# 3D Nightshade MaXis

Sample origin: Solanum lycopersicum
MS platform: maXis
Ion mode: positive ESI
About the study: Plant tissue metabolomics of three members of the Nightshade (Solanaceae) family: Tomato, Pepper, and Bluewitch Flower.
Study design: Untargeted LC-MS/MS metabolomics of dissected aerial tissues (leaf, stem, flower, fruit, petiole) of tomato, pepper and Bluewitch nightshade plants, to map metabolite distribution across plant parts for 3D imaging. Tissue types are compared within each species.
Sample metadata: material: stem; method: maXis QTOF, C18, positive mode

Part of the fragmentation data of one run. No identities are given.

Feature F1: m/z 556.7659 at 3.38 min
- 526.7550=100
- 527.2559=48
- 456.1956=39
- 456.6982=23
- 527.7549=19
- 518.2452=14
- 556.7648=14
- 149.0965=12
- 253.1936=11
- 145.0490=8
- 163.1119=8
- 131.0844=7
- 412.3186=6
- 157.1008=6
- 457.1978=6
- 147.1161=5
- 517.7505=5
- 512.2407=5
- 121.1000=5
- 133.1008=4
- 163.0591=4
- 271.2044=4
- 479.1332=4
- 127.0387=4
- 548.7576=3
- 512.7404=3
- 472.3414=3
- 159.1163=3

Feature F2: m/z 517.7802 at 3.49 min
- 416.3531=100
- 417.3557=28
- 145.0500=16
- 163.0608=11
- 255.2109=8
- 127.0395=6
- 115.0391=6
- 97.0292=5
- 133.0499=4
- 418.3582=3
- 273.2219=3
- 295.1028=3
- 161.1326=3
- 241.0709=3
- 435.2740=2
- 259.0821=2
- 398.3417=2
- 256.2140=2
- 223.0604=2
- 114.0919=1
- 325.1131=1
- 164.0631=1
- 147.1168=1
- 274.2263=1
- 109.0291=1

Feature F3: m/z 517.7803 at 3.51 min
- 416.3526=100
- 417.3559=28
- 145.0499=18
- 163.0603=13
- 255.2113=8
- 115.0397=8
- 127.0392=6
- 133.0501=6
- 97.0290=5
- 295.1016=4
- 418.3576=4
- 161.1322=3
- 273.2211=3
- 259.0805=3
- 241.0694=2
- 435.2733=2
- 398.3434=2
- 256.2145=2
- 126.1274=2
- 147.1171=2
- 223.0603=1
- 414.3362=1
- 325.1121=1
- 109.0299=1
- 114.0918=1
- 146.0529=1
- 274.2233=1

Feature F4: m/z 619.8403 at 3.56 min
- 528.7692=100
- 540.0039=55
- 529.2714=50
- 558.0154=20
- 529.7718=19
- 477.9875=17
- 163.0602=16
- 393.9693=14
- 455.9885=13
- 415.9718=12
- 475.9905=10
- 578.4012=10
- 145.0488=10
- 457.7029=9
- 457.2025=8
- 331.9529=7
- 413.9757=6
- 416.3508=6
- 519.7625=6
- 527.7601=6
- 127.0390=6
- 351.9593=5
- 115.0385=5
- 541.0087=5
- 133.0509=4
- 395.9617=4
- 579.4080=4
- 289.9447=4

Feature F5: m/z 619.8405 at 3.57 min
- 528.7704=100
- 540.0042=63
- 529.2717=50
- 477.9866=29
- 393.9689=23
- 475.9923=21
- 529.7726=20
- 558.0150=20
- 145.0497=18
- 163.0591=14
- 415.9715=13
- 455.9858=13
- 331.9520=11
- 578.4045=9
- 413.9785=9
- 530.2745=8
- 289.9420=8
- 395.9638=8
- 416.3493=7
- 115.0394=7
- 457.2056=6
- 125.9908=6
- 269.9365=6
- 541.0096=6
- 205.1294=5
- 351.9613=5
- 287.9488=5
- 457.9807=5

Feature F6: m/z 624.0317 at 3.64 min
- 622.0289=100
- 540.0055=13
- 477.9893=5
- 558.0154=4
- 475.9923=3
- 393.9694=3
- 413.9750=3
- 455.9869=3
- 624.0333=3
- 415.9689=3
- 331.9530=2
- 289.9426=2
- 541.0076=2
- 351.9581=1

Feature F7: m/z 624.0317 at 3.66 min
- 622.0287=100
- 540.0040=12
- 477.9885=5
- 558.0148=4
- 475.9926=4
- 455.9849=3
- 413.9769=3
- 393.9709=3
- 624.0328=3
- 415.9724=2
- 353.9537=2
- 290.9275=1
- 541.0053=1
- 351.9575=1
- 331.9554=1
- 535.7767=1

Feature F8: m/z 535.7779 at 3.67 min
- 535.7776=100
- 457.2108=10
- 526.7708=8
- 161.1369=6
- 457.7086=6
- 430.3649=6
- 527.2770=6
- 145.0490=6
- 527.7751=5
- 469.7612=5

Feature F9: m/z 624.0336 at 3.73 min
- 622.0294=100
- 540.0045=14
- 477.9881=6
- 558.0145=4
- 393.9689=3
- 624.0306=3
- 455.9856=3
- 475.9921=3
- 413.9777=2
- 415.9730=2
- 331.9532=2
- 541.0092=2
- 351.9622=1
- 287.9466=1
- 291.9373=1

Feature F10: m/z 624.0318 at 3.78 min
- 622.0287=100
- 540.0040=14
- 477.9887=5
- 558.0150=4
- 475.9937=3
- 393.9695=3
- 413.9761=3
- 455.9875=3
- 624.0303=2
- 289.9424=2
- 541.0080=2
- 331.9530=2
- 415.9694=2
- 351.9582=1
- 457.9815=1

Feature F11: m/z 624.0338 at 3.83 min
- 622.0289=100
- 540.0048=14
- 477.9881=6
- 393.9691=4
- 558.0151=4
- 455.9864=3
- 415.9707=3
- 331.9529=3
- 624.0328=2
- 475.9915=2
- 351.9574=2
- 413.9751=2
- 289.9438=2
- 457.9819=1
- 541.0076=1
- 478.9838=1
- 353.9531=1

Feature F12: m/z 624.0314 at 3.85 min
- 622.0281=100
- 540.0047=16
- 477.9865=7
- 558.0150=5
- 413.9767=4
- 455.9862=4
- 393.9694=4
- 475.9917=3
- 331.9526=3
- 415.9702=3
- 624.0325=3
- 541.0034=2
- 351.9578=2
- 353.9530=2
- 478.9916=1
- 289.9441=1
- 125.9911=1
- 457.9856=1
- 291.9385=1
- 274.9305=1
- 333.9480=1
- 572.3563=1
- 269.9357=1
- 456.9855=1
- 290.9250=1

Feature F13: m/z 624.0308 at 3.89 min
- 622.0285=100
- 540.0038=15
- 477.9886=6
- 558.0148=5
- 393.9698=4
- 455.9855=3
- 475.9921=3
- 413.9762=3
- 415.9712=2
- 331.9526=2
- 624.0314=2
- 289.9432=2
- 351.9585=2
- 457.9794=1
- 541.0098=1
- 186.9632=1
- 373.9590=1

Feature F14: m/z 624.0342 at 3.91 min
- 622.0288=100
- 540.0062=12
- 477.9884=5
- 475.9914=4
- 558.0164=4
- 455.9862=3
- 393.9702=3
- 624.0305=3
- 413.9749=2
- 415.9710=2
- 351.9615=2
- 541.0071=1
- 269.9353=1
- 478.9855=1
- 331.9526=1
- 349.9647=1
- 291.9365=1
- 290.9267=1

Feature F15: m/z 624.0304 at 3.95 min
- 622.0283=100
- 540.0040=14
- 477.9877=6
- 558.0142=5
- 455.9860=3
- 413.9768=3
- 393.9686=3
- 475.9922=3
- 331.9541=3
- 415.9728=3
- 351.9615=2
- 624.0321=2
- 541.0078=2
- 289.9434=2
- 269.9363=1
- 349.9609=1
- 274.9323=1
- 373.9632=1
- 290.9278=1
- 353.9509=1

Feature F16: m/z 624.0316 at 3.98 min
- 622.0284=100
- 540.0054=13
- 558.0172=5
- 477.9878=5
- 475.9924=4
- 393.9698=4
- 413.9756=3
- 455.9868=3
- 415.9717=2
- 541.0044=2
- 289.9420=2
- 351.9620=2
- 624.0319=2
- 331.9546=2
- 373.9638=1
- 457.9832=1

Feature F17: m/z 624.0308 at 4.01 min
- 622.0289=100
- 540.0049=12
- 477.9875=6
- 393.9689=4
- 558.0128=4
- 455.9877=3
- 475.9917=3
- 415.9712=3
- 413.9770=2
- 624.0338=2
- 269.9363=2
- 331.9532=2
- 541.0061=1
- 290.9271=1
- 351.9600=1
- 457.9815=1
- 125.9909=1
- 289.9412=1
- 478.9849=1

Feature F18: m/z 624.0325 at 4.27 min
- 622.0286=100
- 540.0051=14
- 477.9881=7
- 393.9686=5
- 558.0160=5
- 475.9921=3
- 455.9870=3
- 541.0093=3
- 415.9717=3
- 413.9749=3
- 624.0335=2
- 331.9521=2
- 325.1047=2
- 351.9586=2
- 289.9409=2
- 333.9475=1
- 287.9475=1
- 291.9368=1
- 269.9366=1
- 326.1104=1
- 395.9658=1

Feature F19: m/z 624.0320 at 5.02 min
- 622.0285=100
- 540.0064=17
- 477.9871=6
- 558.0152=5
- 393.9687=5
- 475.9921=4
- 413.9766=4
- 455.9854=3
- 289.9419=2
- 624.0314=2
- 415.9700=2
- 541.0088=2
- 331.9539=2
- 351.9581=2
- 391.9765=1
- 311.9481=1
- 269.9385=1
- 291.9387=1
- 478.9890=1
- 353.9535=1

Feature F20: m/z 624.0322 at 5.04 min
- 622.0292=100
- 540.0052=16
- 477.9883=6
- 455.9868=4
- 558.0146=4
- 393.9693=4
- 475.9904=3
- 624.0317=3
- 413.9748=3
- 415.9731=2
- 331.9516=2
- 541.0098=2
- 351.9587=2
- 290.9240=1
- 287.9453=1
- 395.9640=1
- 125.9910=1
- 289.9431=1
- 333.9482=1

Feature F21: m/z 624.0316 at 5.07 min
- 622.0285=100
- 540.0053=13
- 477.9880=5
- 393.9697=4
- 558.0160=4
- 475.9924=4
- 455.9861=3
- 415.9716=2
- 413.9743=2
- 351.9585=2
- 331.9534=2
- 541.0085=1
- 624.0316=1
- 289.9440=1
- 329.9587=1
- 373.9609=1
- 291.9362=1
- 457.9813=1

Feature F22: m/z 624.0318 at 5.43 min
- 622.0284=100
- 540.0048=16
- 477.9882=6
- 558.0153=5
- 393.9687=4
- 475.9937=3
- 455.9854=3
- 415.9724=3
- 624.0314=3
- 331.9490=2
- 413.9753=2
- 541.0105=2
- 289.9433=2
- 353.9528=1
- 287.9478=1
- 351.9591=1
- 457.9842=1
- 622.1246=1

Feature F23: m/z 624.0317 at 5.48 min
- 622.0289=100
- 540.0050=14
- 477.9879=6
- 558.0166=5
- 475.9939=5
- 393.9699=3
- 455.9869=3
- 331.9541=3
- 624.0308=3
- 413.9749=3
- 415.9709=3
- 541.0091=2
- 351.9589=2
- 289.9428=1
- 269.9340=1
- 290.9268=1
- 349.9632=1
- 352.9440=1

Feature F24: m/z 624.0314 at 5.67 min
- 622.0290=100
- 540.0048=13
- 477.9866=5
- 558.0148=5
- 393.9706=3
- 455.9881=3
- 624.0331=3
- 475.9913=2
- 415.9737=2
- 351.9582=2
- 331.9523=2
- 413.9739=2
- 457.9803=1
- 541.0110=1
- 291.9396=1
- 353.9536=1

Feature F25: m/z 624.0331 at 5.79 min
- 622.0282=100
- 540.0050=14
- 477.9872=7
- 393.9696=6
- 558.0149=6
- 475.9915=5
- 455.9864=4
- 331.9536=4
- 415.9721=3
- 624.0316=3
- 413.9771=3
- 541.0067=2
- 351.9592=2
- 287.9481=2
- 457.9843=2
- 478.9864=2
- 373.9581=1
- 290.9268=1
- 289.9423=1
- 395.9646=1
- 274.9319=1
- 269.9367=1
- 559.0223=1
- 291.9373=1
- 622.1123=1
- 354.9475=1

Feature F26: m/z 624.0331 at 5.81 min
- 622.0290=100
- 540.0054=16
- 477.9886=7
- 558.0154=5
- 393.9700=3
- 455.9854=3
- 475.9934=3
- 415.9703=3
- 331.9517=2
- 289.9450=2
- 351.9598=2
- 624.0330=2
- 413.9750=2
- 478.9934=2
- 541.0098=2
- 353.9529=1
- 333.9474=1
- 373.9652=1
- 125.9939=1
- 395.9669=1
- 287.9480=1

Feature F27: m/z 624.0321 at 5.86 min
- 622.0290=100
- 540.0050=14
- 477.9869=6
- 558.0162=5
- 393.9702=4
- 475.9923=4
- 455.9886=3
- 331.9551=3
- 624.0325=2
- 415.9691=2
- 541.0069=2
- 413.9749=2
- 287.9459=2
- 351.9560=2
- 125.9926=1
- 289.9428=1
- 269.9367=1
- 457.9786=1
- 309.9488=1
- 352.9415=1
- 333.9482=1

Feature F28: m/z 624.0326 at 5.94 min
- 622.0286=100
- 540.0045=13
- 477.9900=5
- 558.0155=4
- 475.9934=4
- 624.0313=4
- 393.9698=4
- 331.9535=3
- 455.9855=3
- 415.9713=2
- 413.9736=2
- 351.9605=2
- 541.0074=2
- 457.9843=2
- 269.9367=1
- 289.9431=1
- 290.9231=1
- 416.9594=1
- 349.9660=1
- 333.9485=1

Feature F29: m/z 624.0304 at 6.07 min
- 622.0291=100
- 540.0054=14
- 477.9862=6
- 393.9687=5
- 558.0161=5
- 455.9865=4
- 624.0315=3
- 475.9937=3
- 415.9686=2
- 541.0071=2
- 331.9522=2
- 413.9750=2
- 351.9604=2
- 289.9415=1
- 309.9471=1
- 395.9666=1
- 287.9462=1
- 457.9825=1
- 186.9614=1
- 125.9921=1
- 416.9651=1
- 274.9318=1
- 311.9462=1

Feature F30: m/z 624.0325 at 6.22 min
- 622.0283=100
- 540.0044=16
- 477.9877=7
- 558.0114=5
- 455.9845=4
- 475.9924=4
- 624.0345=4
- 393.9694=3
- 415.9733=3
- 331.9528=3
- 351.9577=2
- 413.9742=2
- 541.0061=2
- 353.9517=1
- 329.9573=1
- 354.9370=1
- 395.9664=1
- 289.9461=1
- 245.9365=1
- 311.9464=1

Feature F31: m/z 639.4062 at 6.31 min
- 639.4067=100
- 553.2884=4

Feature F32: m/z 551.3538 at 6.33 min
- 551.3542=100
- 493.2311=10
- 287.1545=5

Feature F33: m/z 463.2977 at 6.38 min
- 463.3020=100
- 337.2733=27
- 338.2792=5
- 337.1620=4
- 127.0176=4

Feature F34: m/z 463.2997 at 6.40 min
- 463.3015=100
- 337.2738=26
- 338.2769=6
- 127.0144=5
- 155.0107=5
- 245.2184=3
- 406.2575=3
- 338.1623=3
- 377.1853=3
- 188.0652=3

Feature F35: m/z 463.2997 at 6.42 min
- 463.3007=100
- 337.2713=29
- 338.2740=8
- 183.0456=5
- 169.0869=5
- 127.0180=4
- 351.2903=4

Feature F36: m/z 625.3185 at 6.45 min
- 622.0281=100
- 623.0282=28
- 540.0051=16
- 191.1058=5
- 393.9702=5
- 477.9885=4
- 541.0070=4
- 625.3174=4
- 415.9726=3
- 455.9839=3
- 331.9541=3
- 413.9724=3
- 475.9932=3
- 558.0175=3
- 209.1187=3
- 251.1288=2
- 247.9318=2
- 476.9958=2
- 291.9405=2
- 478.9858=2
- 267.9378=2
- 353.9535=2
- 411.9826=2
- 208.9641=2
- 155.0717=2
- 287.9483=2
- 289.9424=2
- 329.9569=2

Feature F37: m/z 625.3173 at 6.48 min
- 622.0283=100
- 623.0308=29
- 540.0068=16
- 191.1061=11
- 558.0128=8
- 475.9916=7
- 251.1275=6
- 393.9681=6
- 477.9886=6
- 541.0082=5
- 625.3192=4
- 289.9418=4
- 413.9741=4
- 331.9557=3
- 453.1687=3
- 415.9678=3
- 542.0067=3
- 209.1171=3
- 559.0155=3
- 455.9859=3
- 287.9494=2
- 458.9803=2
- 248.9805=2
- 269.9366=2
- 478.9846=2
- 329.9574=2
- 155.0715=2
- 371.9641=2

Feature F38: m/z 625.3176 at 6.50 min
- 622.0278=100
- 623.0311=30
- 540.0057=16
- 393.9694=7
- 477.9872=6
- 475.9926=6
- 541.0081=6
- 558.0171=5
- 251.1265=5
- 191.1066=4
- 415.9708=4
- 413.9787=4
- 331.9510=4
- 455.9878=4
- 456.9845=3
- 353.9565=3
- 289.9421=3
- 246.9198=3
- 351.9581=2
- 269.1414=2
- 209.1175=2
- 371.1719=2
- 274.9339=2
- 542.0003=2
- 247.9326=2
- 559.0236=2
- 125.9958=2
- 329.9557=2

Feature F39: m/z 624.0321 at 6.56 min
- 622.0295=100
- 540.0053=13
- 477.9875=7
- 558.0153=5
- 475.9923=5
- 455.9869=3
- 413.9755=3
- 331.9532=2
- 393.9716=2
- 624.0331=2
- 351.9591=2
- 541.0057=2
- 415.9695=2
- 291.9380=2
- 353.9550=1
- 287.9449=1
- 457.9825=1
- 289.9413=1

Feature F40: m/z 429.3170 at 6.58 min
- 429.3174=100
- 311.2948=12
- 169.0274=3
- 312.2968=3
- 315.2905=3

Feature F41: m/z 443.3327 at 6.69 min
- 443.3332=100
- 226.1430=11
- 208.1313=9
- 279.1573=7
- 181.1216=6
- 182.1259=6
- 227.1445=5

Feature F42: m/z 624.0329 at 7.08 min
- 622.0294=100
- 540.0049=14
- 477.9897=5
- 558.0139=4
- 455.9866=3
- 475.9909=3
- 393.9708=3
- 541.0076=2
- 624.0333=2
- 415.9723=2
- 413.9740=2
- 331.9507=2
- 351.9605=2
- 289.9415=2
- 457.9814=1
- 559.0197=1
- 311.9448=1
- 329.9568=1
- 353.9498=1

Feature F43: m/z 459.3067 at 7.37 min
- 459.3071=100
- 457.3480=15

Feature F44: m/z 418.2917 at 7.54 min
- 418.2921=100
- 306.1664=15
- 416.2780=8
- 307.1670=3

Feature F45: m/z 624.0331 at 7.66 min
- 622.0284=100
- 540.0060=17
- 477.9888=7
- 558.0163=5
- 455.9853=4
- 393.9701=4
- 475.9921=3
- 331.9511=3
- 415.9718=3
- 624.0298=3
- 541.0088=3
- 413.9760=2
- 351.9598=2
- 125.9928=1
- 289.9410=1
- 309.9502=1
- 559.0184=1
- 186.9645=1
- 269.9354=1
- 290.9283=1
- 349.9605=1
- 395.9645=1
- 373.9624=1
- 191.9596=1

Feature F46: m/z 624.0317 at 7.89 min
- 622.0294=100
- 540.0040=15
- 558.0144=5
- 477.9882=5
- 455.9858=4
- 393.9719=4
- 415.9726=4
- 475.9939=3
- 331.9529=3
- 624.0315=3
- 541.0084=2
- 413.9771=2
- 457.9800=2
- 351.9592=2
- 269.9334=2
- 478.9880=1
- 353.9559=1
- 311.9444=1
- 411.9781=1
- 373.9638=1
- 476.9981=1
- 329.9581=1
- 239.0921=1

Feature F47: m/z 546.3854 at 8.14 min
- 185.0810=100
- 183.0651=41
- 434.2502=40
- 544.4223=37
- 139.0756=36
- 167.0704=35
- 544.3608=29
- 543.4221=29
- 435.2528=20
- 269.1012=18
- 245.1024=13
- 489.3138=13

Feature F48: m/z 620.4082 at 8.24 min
- 540.0048=100
- 620.4078=51
- 477.9878=37
- 475.9922=31
- 558.0157=26
- 455.9862=21
- 393.9699=18
- 413.9761=15
- 541.0067=12
- 351.9579=12
- 331.9543=10
- 291.9385=10
- 289.9432=9
- 478.9818=8
- 415.9713=8
- 391.9718=8
- 290.9268=7
- 144.0746=7
- 411.9791=6
- 269.9369=6
- 494.0066=6
- 377.2121=6
- 268.9888=6
- 177.1131=6
- 373.9618=6
- 333.9459=6
- 416.9502=5
- 353.9590=5

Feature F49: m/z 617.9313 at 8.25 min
- 540.0052=100
- 393.9673=43
- 477.9862=43
- 558.0168=41
- 455.9841=26
- 475.9908=26
- 177.1125=24
- 415.9749=19
- 351.9665=18
- 144.0779=17
- 373.9615=16
- 133.0867=16
- 333.9543=16
- 125.9912=15
- 413.9772=14
- 188.1013=12
- 221.1382=12
- 277.2146=12
- 331.9530=12
- 457.9808=11
- 269.9356=11
- 311.9475=10
- 353.9520=10
- 109.1003=10
- 505.3511=10

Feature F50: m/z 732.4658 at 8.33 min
- 732.4648=100
- 306.1697=44
- 672.4404=41
- 242.1511=26
- 612.4248=18
- 560.3170=17
- 288.1604=17
- 307.1739=15
- 671.4543=12
- 270.1476=12
- 674.4543=11
- 304.1485=11
- 243.1340=11
- 366.1920=10
- 620.3391=10
- 214.1600=10
- 673.4421=10
- 670.4270=9
- 260.1648=9
- 552.4056=7
- 279.1633=7
- 261.1705=7
- 215.1454=7
- 134.9816=6
- 324.1769=6
- 500.2979=6
- 561.3257=6
- 440.2771=6

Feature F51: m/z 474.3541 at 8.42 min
- 474.3534=100
- 362.2284=24
- 363.2315=5
- 250.1050=2
